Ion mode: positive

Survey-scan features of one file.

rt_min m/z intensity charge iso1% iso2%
17.63 686.430 2.3e1 - - -
17.63 671.633 2.3e1 - - -
17.63 1144.772 2.3e1 - - -
17.64 549.509 4.9e1 - - -
17.64 645.601 4.4e1 - - -
17.64 294.942 2.2e1 - - -
17.64 651.858 2.0e1 - - -
17.64 841.789 1.9e1 - - -
17.65 877.817 4.9e1 - - -
17.65 728.704 3.5e1 - - -
17.65 494.477 3.4e1 - - -
17.65 480.452 2.6e1 - - -
17.66 567.563 6.3e1 - - -
17.66 635.628 6.0e1 - - -
17.66 1246.768 5.5e1 - - -
17.66 1414.699 2.6e1 - - -
17.66 1044.815 1.7e1 - - -
17.66 803.799 1.5e1 - - -
17.67 1178.776 6.8e1 - - -
17.67 1006.761 3.3e1 - - -
17.67 1058.797 2.3e1 - - -
17.67 808.814 2.1e1 - - -
17.67 597.613 5.5e1 - - -
17.67 546.497 5.0e1 - - -
17.67 673.896 5.0e1 - - -
17.67 1314.746 4.8e1 1 34 -
17.67 599.540 4.6e1 - - -
17.67 945.823 4.1e1 - - -
17.67 518.456 3.8e1 - - -
17.67 1450.739 3.4e1 - - -
17.67 1008.811 2.5e1 - - -
17.67 909.800 2.4e1 - - -
17.67 1654.689 2.2e1 - - -
17.67 867.827 1.5e1 - - -
17.68 690.682 7.3e1 - - -
17.68 520.477 6.2e1 - - -
17.68 563.526 6.1e1 - - -
17.68 561.518 5.0e1 - - -
17.68 809.864 4.6e1 - - -
17.68 938.769 4.4e1 - - -
17.68 1074.746 4.3e1 - - -
17.68 484.485 3.3e1 - - -
17.68 421.337 3.1e1 - - -
17.68 478.436 2.5e1 - - -
17.68 922.788 2.0e1 - - -
17.69 469.924 6.7e1 - - -
17.69 603.555 6.3e1 - - -
17.69 741.876 5.3e1 - - -
17.69 945.841 4.4e1 - - -
17.69 720.723 3.5e1 - - -
17.69 527.537 3.0e1 - - -
17.69 468.456 2.5e1 - - -
17.69 519.470 2.4e1 - - -
17.69 503.421 2.1e1 - - -
17.70 593.583 7.0e1 - - -
17.70 706.703 5.0e1 - - -
17.70 673.880 4.3e1 - - -
17.70 666.824 3.7e1 - - -
17.70 545.480 3.5e1 - - -
17.70 708.738 3.2e1 - - -
17.70 1278.704 2.8e1 - - -
17.70 940.808 2.1e1 - - -
17.70 570.475 2.0e1 - - -
17.70 729.719 1.8e1 - - -
17.70 740.699 1.3e1 - - -
17.71 726.677 2.7e1 - - -
17.71 1217.778 2.7e1 - - -
17.71 1043.831 2.1e1 - - -
17.71 818.744 1.5e1 - - -
17.72 670.621 6.2e1 - - -
17.72 666.690 5.3e1 - - -
17.72 601.531 5.3e1 - - -
17.72 600.547 5.3e1 - - -
17.72 613.543 5.1e1 - - -
17.72 700.656 4.9e1 - - -
17.72 698.661 4.0e1 - - -
17.72 712.678 3.9e1 - - -
17.72 694.709 3.9e1 - - -
17.72 557.478 3.7e1 - - -
17.72 854.803 2.1e1 - - -
17.72 464.416 2.1e1 - - -
17.72 605.581 7.2e1 - - -
17.72 665.659 5.8e1 - - -
17.72 702.685 5.3e1 - - -
17.72 675.651 4.8e1 - - -
17.72 673.644 4.1e1 - - -
17.72 712.654 3.4e1 - - -
17.72 470.460 2.2e1 - - -
17.72 687.409 1.6e1 - - -
17.72 385.292 1.5e1 - - -
17.72 479.429 1.2e1 - - -
17.73 628.578 7.0e1 - - -
17.73 589.538 5.9e1 - - -
17.73 605.898 4.8e1 - - -
17.73 547.495 4.8e1 - - -
17.73 802.779 4.6e1 - - -
17.73 525.517 4.0e1 - - -
17.73 584.502 3.4e1 - - -
17.73 655.569 2.9e1 - - -
17.73 447.903 2.4e1 - - -
17.73 507.461 2.2e1 - - -
17.74 614.560 6.6e1 - - -
17.74 549.515 6.5e1 - - -
17.74 598.621 4.9e1 - - -
17.74 572.523 4.8e1 - - -
17.74 537.514 4.8e1 - - -
17.74 504.458 3.3e1 - - -
17.74 1006.749 2.8e1 - - -
17.74 683.615 2.1e1 - - -
17.75 647.634 7.2e1 - - -
17.75 591.554 6.8e1 - - -
17.75 629.566 5.5e1 - - -
17.75 561.511 4.3e1 - - -
17.75 530.464 3.2e1 - - -
17.75 480.443 3.0e1 - - -
17.75 509.480 2.9e1 - - -
17.75 505.442 2.7e1 - - -
17.75 569.472 2.2e1 - - -
17.75 489.409 1.7e1 - - -
17.76 633.606 6.5e1 - - -
17.76 631.587 5.7e1 - - -
17.76 661.636 5.2e1 - - -
17.76 512.508 5.0e1 - - -
17.76 668.614 4.6e1 - - -
17.76 645.601 4.6e1 - - -
17.76 496.490 4.5e1 - - -
17.76 938.768 4.4e1 - - -
17.76 541.546 4.2e1 - - -
17.76 401.938 4.2e1 - - -
17.76 523.493 4.1e1 - - -
17.76 494.459 4.1e1 - - -
17.76 673.892 3.8e1 - - -
17.76 518.463 3.4e1 - - -
17.76 242.928 2.8e1 - - -
17.76 597.496 2.2e1 - - -
17.76 583.870 1.6e1 - - -
17.76 149.933 1.2e1 - - -
17.77 647.618 6.5e1 - - -
17.77 546.495 5.6e1 - - -
17.77 537.912 4.1e1 - - -
17.77 730.709 3.8e1 - - -
17.77 732.743 3.8e1 - - -
17.77 667.702 3.2e1 - - -
17.77 527.528 3.1e1 - - -
17.77 326.878 2.6e1 - - -
17.77 483.468 2.0e1 - - -
17.77 763.534 1.8e1 - - -
17.77 690.675 6.5e1 - - -
17.77 575.528 5.9e1 - - -
17.77 704.696 5.6e1 - - -
17.77 599.531 4.5e1 - - -
17.77 556.573 4.3e1 - - -
17.77 533.476 3.9e1 - - -
17.77 699.657 2.9e1 - - -
17.78 692.692 6.6e1 - - -
17.78 617.573 5.5e1 - - -
17.78 587.523 5.4e1 - - -
17.78 677.663 4.4e1 - - -
17.78 236.967 1.5e1 - - -
17.79 621.601 7.0e1 - - -
17.79 553.547 6.2e1 - - -
17.79 654.615 5.3e1 - - -
17.79 659.627 5.1e1 - - -
17.79 105.956 3.5e1 - - -
17.79 651.881 2.4e1 - - -
17.80 687.646 3.8e1 - - -
17.82 117.962 5.6e1 - - -
17.83 183.968 6.1e1 - - -
17.83 139.926 3.9e1 - - -
17.83 103.505 3.7e1 - - -
17.83 108.963 3.3e1 - - -
17.83 138.979 7.1e1 - - -
17.83 272.889 5.5e1 - - -
17.83 124.961 3.6e1 - - -
17.84 126.968 6.2e1 - - -
17.84 420.788 6.2e1 - - -
17.84 163.993 4.8e1 - - -
17.85 156.972 5.3e1 - - -
17.85 138.994 2.9e1 - - -
17.86 259.882 6.3e1 - - -
17.86 253.913 3.0e1 - - -
17.86 122.966 1.5e1 - - -
17.88 110.520 4.6e1 - - -
17.88 434.720 2.6e1 - - -
17.88 136.460 1.3e1 - - -
17.88 213.889 6.9e1 - - -
17.88 254.917 4.3e1 - - -
17.88 360.798 1.4e1 - - -
17.89 294.861 7.1e1 - - -
17.90 277.859 4.9e1 - - -
17.90 398.762 2.6e1 - - -
17.90 203.971 1.8e1 - - -
17.91 304.885 3.9e1 - - -
17.91 273.894 2.7e1 - - -
17.91 321.890 2.2e1 - - -
17.91 217.865 1.7e1 - - -
17.92 112.959 7.2e1 - - -
17.92 299.900 5.8e1 - - -
17.92 156.967 5.5e1 - - -
17.92 420.779 3.0e1 - - -
17.92 566.708 2.1e1 - - -
17.93 262.863 3.6e1 - - -
17.93 109.020 2.1e1 - - -
17.93 148.471 1.7e1 - - -
17.94 184.977 4.6e1 - - -
17.94 171.994 6.8e1 - - -
17.94 144.984 5.4e1 - - -
17.94 136.462 2.3e1 - - -
17.94 108.958 1.9e1 - - -
17.94 127.454 1.9e1 - - -
17.94 225.897 1.6e1 - - -
17.95 185.914 1.9e1 - - -
17.95 246.404 1.5e1 - - -
17.96 338.846 6.4e1 - - -
17.96 146.976 3.3e1 - - -
17.96 578.663 2.2e1 - - -
17.96 387.830 1.8e1 - - -
17.96 230.892 1.7e1 - - -
17.96 580.710 1.3e1 - - -
17.97 210.922 5.4e1 - - -
17.97 155.988 2.9e1 - - -
17.98 414.745 6.5e1 - - -
17.98 351.874 2.3e1 - - -
17.98 462.742 1.8e1 - - -
17.98 560.690 1.7e1 - - -
17.98 438.754 1.4e1 - - -
17.99 385.827 6.4e1 - - -
17.99 350.873 2.8e1 - - -
17.99 133.969 2.6e1 - - -
17.99 607.658 2.2e1 - - -
17.99 173.951 1.6e1 - - -
17.99 410.771 3.5e1 - - -
18.00 115.969 4.5e1 - - -
18.00 236.945 3.4e1 - - -
18.00 125.470 2.6e1 - - -
18.00 337.841 1.7e1 - - -
18.00 191.929 1.6e1 - - -
18.00 291.860 1.5e1 - - -
18.00 174.452 1.3e1 - - -
18.01 109.021 2.0e1 - - -
18.01 195.915 1.5e1 - - -
18.01 560.670 1.4e1 - - -
18.02 310.848 6.6e1 - - -
18.02 136.459 2.0e1 - - -
18.02 180.991 1.4e1 - - -
18.02 498.734 1.3e1 - - -
18.02 537.710 1.2e1 - - -
18.02 413.767 1.2e1 - - -
18.03 185.961 6.2e1 - - -
18.03 165.448 5.9e1 - - -
18.03 478.752 1.2e1 - - -
18.04 115.964 4.7e1 - - -
18.04 408.789 3.0e1 - - -
18.04 131.933 2.8e1 - - -
18.04 241.392 1.9e1 - - -
18.04 409.764 1.3e1 - - -
18.05 336.861 3.2e1 - - -
18.05 145.932 3.2e1 - - -
18.05 146.978 2.7e1 - - -
18.05 134.475 2.4e1 - - -
18.05 153.944 2.2e1 - - -
18.05 576.674 1.4e1 - - -
18.05 160.967 1.4e1 - - -
18.05 108.961 1.2e1 - - -
18.05 293.850 6.3e1 - - -
18.05 259.888 3.3e1 - - -
18.05 152.994 2.0e1 - - -
18.05 572.671 1.9e1 - - -
18.06 305.872 6.4e1 - - -
18.06 117.937 2.4e1 - - -
18.06 174.956 1.4e1 - - -
18.06 439.772 1.2e1 - - -
18.07 363.788 3.3e1 - - -
18.07 275.892 3.1e1 - - -
18.07 304.893 2.9e1 - - -
18.08 203.396 1.4e1 - - -
18.08 144.939 1.4e1 - - -
18.09 165.447 6.7e1 - - -
18.09 115.968 5.0e1 - - -
18.09 140.956 2.3e1 - - -
18.09 285.892 2.1e1 - - -
18.10 525.713 1.4e1 - - -
18.10 109.017 1.2e1 - - -
18.10 139.963 6.6e1 - - -
18.10 169.977 3.3e1 - - -
18.11 210.922 3.0e1 - - -
18.11 256.899 2.1e1 - - -
18.11 225.891 1.9e1 - - -
18.11 117.962 1.9e1 - - -
18.11 457.744 1.4e1 - - -
18.13 338.845 5.2e1 - - -
18.13 169.981 2.6e1 - - -
18.13 275.887 2.5e1 - - -
18.13 411.777 1.5e1 - - -
18.13 103.957 1.4e1 - - -
18.14 195.915 1.6e1 - - -
18.14 277.856 1.3e1 - - -
18.15 334.868 6.3e1 - - -
18.15 156.967 2.4e1 - - -
18.15 185.959 2.4e1 - - -
18.15 309.834 1.2e1 - - -
18.16 304.890 1.9e1 - - -
18.17 415.754 1.5e1 - - -
18.19 241.887 2.3e1 - - -
18.19 147.967 1.8e1 - - -
18.21 310.851 3.7e1 - - -
18.21 262.857 1.2e1 - - -
18.21 230.895 1.2e1 - - -
18.21 303.884 2.5e1 - - -
18.24 176.969 1.4e1 - - -
18.26 140.958 1.4e1 - - -
18.27 363.792 2.5e1 - - -
18.27 149.948 1.5e1 - - -
18.28 303.883 1.6e1 - - -
18.28 163.942 1.4e1 - - -
18.30 338.841 3.6e1 - - -
18.30 408.792 3.0e1 - - -
18.30 118.946 2.3e1 - - -
18.32 139.966 4.5e1 - - -
18.32 195.916 1.5e1 - - -
18.32 149.954 1.3e1 - - -
18.33 258.886 6.6e1 - - -
18.33 100.934 1.2e1 - - -
18.34 310.850 2.2e1 - - -
18.34 146.939 1.4e1 - - -
18.35 143.960 3.9e1 - - -
18.35 145.934 3.8e1 - - -
18.35 131.933 1.6e1 - - -
18.37 153.943 1.6e1 - - -
18.38 338.846 2.9e1 - - -
18.39 111.023 1.6e1 - - -
18.40 159.967 4.4e1 - - -
18.43 182.983 3.7e1 - - -
18.44 128.954 6.0e1 - - -
18.45 142.960 4.0e1 - - -
18.49 118.944 5.5e1 - - -
18.49 117.937 3.5e1 - - -
18.49 408.789 1.6e1 - - -
18.49 338.842 2.8e1 - - -
18.49 163.943 2.1e1 - - -
18.50 145.933 5.0e1 - - -
18.50 114.967 2.9e1 - - -
18.51 186.957 4.1e1 - - -
18.51 262.863 1.9e1 - - -
18.54 107.953 1.7e1 - - -
18.58 310.847 1.4e1 - - -
18.62 258.884 2.7e1 - - -
18.62 338.846 1.6e1 - - -
18.63 128.952 5.4e1 - - -
18.64 145.935 5.4e1 - - -
18.64 112.956 1.5e1 - - -
18.69 100.931 2.7e1 - - -
18.72 135.945 4.0e1 - - -
18.72 107.952 2.7e1 - - -
18.72 114.969 2.1e1 - - -
18.72 112.963 1.2e1 - - -
18.73 117.936 4.5e1 - - -
18.75 258.890 2.7e1 - - -
18.76 145.935 4.7e1 - - -
18.80 142.962 2.8e1 - - -
18.82 130.967 5.2e1 - - -
18.82 143.959 3.5e1 - - -
18.85 159.970 1.8e1 - - -
18.89 128.954 3.8e1 - - -
18.89 146.939 2.4e1 - - -
18.89 142.957 1.9e1 - - -
18.89 241.886 1.3e1 - - -
18.91 193.919 1.8e1 - - -
18.91 100.935 1.5e1 - - -
18.94 145.931 4.9e1 - - -
18.98 139.963 1.7e1 - - -
18.99 100.934 1.8e1 - - -
19.02 135.947 3.5e1 - - -
19.03 163.941 2.4e1 - - -
19.04 143.960 4.1e1 - - -
19.04 142.963 1.4e1 - - -
19.07 186.959 2.4e1 - - -
19.07 258.889 1.8e1 - - -
19.08 114.967 1.3e1 - - -
19.09 163.104 1.3e1 - - -
19.09 186.954 2.6e1 - - -
19.11 114.971 1.2e1 - - -
19.12 107.950 2.2e1 - - -
19.15 154.971 1.2e1 - - -
19.16 135.943 3.8e1 - - -
19.17 114.965 1.3e1 - - -
19.20 130.966 3.7e1 - - -
19.23 113.964 5.7e1 - - -
19.23 128.950 4.1e1 - - -
19.23 263.871 1.4e1 - - -
19.24 135.946 3.4e1 - - -
19.24 142.961 2.1e1 - - -
19.25 146.937 2.0e1 - - -
19.25 193.922 1.2e1 - - -
19.27 143.961 2.4e1 - - -
19.31 117.936 5.0e1 - - -
19.32 263.863 1.2e1 - - -
19.34 145.931 4.4e1 - - -
19.36 186.960 2.5e1 - - -
19.40 128.953 4.1e1 - - -
